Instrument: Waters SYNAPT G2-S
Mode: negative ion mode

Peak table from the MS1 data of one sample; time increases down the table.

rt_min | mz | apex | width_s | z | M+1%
5.16 | 306.133 | 5.6e2 | 6 | - | -
5.16 | 384.047 | 5.3e2 | 7 | - | -
5.16 | 334.128 | 4.6e2 | 8 | - | -
5.16 | 486.179 | 4.5e2 | 20 | - | -
5.16 | 206.082 | 3.7e2 | 7 | - | -
5.16 | 407.190 | 3.7e2 | 8 | - | -
5.16 | 270.170 | 3.3e2 | 9 | - | -
5.18 | 201.113 | 6.9e2 | 6 | - | -
5.18 | 386.088 | 6.2e2 | 5 | - | -
5.18 | 427.195 | 6.0e2 | 8 | - | -
5.18 | 553.188 | 5.1e2 | 4 | - | -
5.18 | 381.153 | 4.9e2 | 8 | - | -
5.18 | 260.873 | 4.8e2 | 71 | - | -
5.18 | 554.191 | 3.5e2 | 4 | - | -
5.18 | 345.155 | 3.4e2 | 9 | - | -
5.19 | 787.260 | 7.4e2 | 4 | - | -
5.19 | 289.165 | 7.3e2 | 6 | - | -
5.19 | 229.017 | 6.6e2 | 22 | - | -
5.19 | 186.930 | 4.8e2 | 21 | - | -
5.19 | 295.128 | 4.0e2 | 6 | - | -
5.19 | 339.044 | 3.6e2 | 11 | - | -
5.19 | 226.918 | 3.4e2 | 7 | - | -
5.21 | 379.141 | 2.7e3 | 8 | 1 | 23
5.21 | 305.063 | 5.3e2 | 5 | - | -
5.21 | 362.162 | 5.0e2 | 10 | - | -
5.21 | 152.918 | 4.1e2 | 65 | - | -
5.21 | 477.136 | 4.1e2 | 9 | - | -
5.23 | 503.117 | 2.2e3 | 7 | 1 | 27
5.23 | 448.216 | 1.8e3 | 5 | 1 | 27
5.23 | 451.155 | 1.5e3 | 7 | 1 | 27
5.23 | 240.124 | 1.4e3 | 5 | - | -
5.23 | 361.185 | 1.1e3 | 5 | 1 | 25
5.23 | 193.035 | 8.5e2 | 14 | - | -
5.23 | 323.076 | 7.2e2 | 4 | - | -
5.23 | 513.127 | 4.4e2 | 5 | - | -
5.23 | 481.135 | 4.1e2 | 6 | - | -
5.24 | 483.174 | 3.8e3 | 6 | 1 | 28
5.24 | 199.097 | 2.1e3 | 6 | 1 | 11
5.24 | 550.158 | 7.9e2 | 5 | 1 | 38
5.24 | 295.154 | 7.1e2 | 5 | - | -
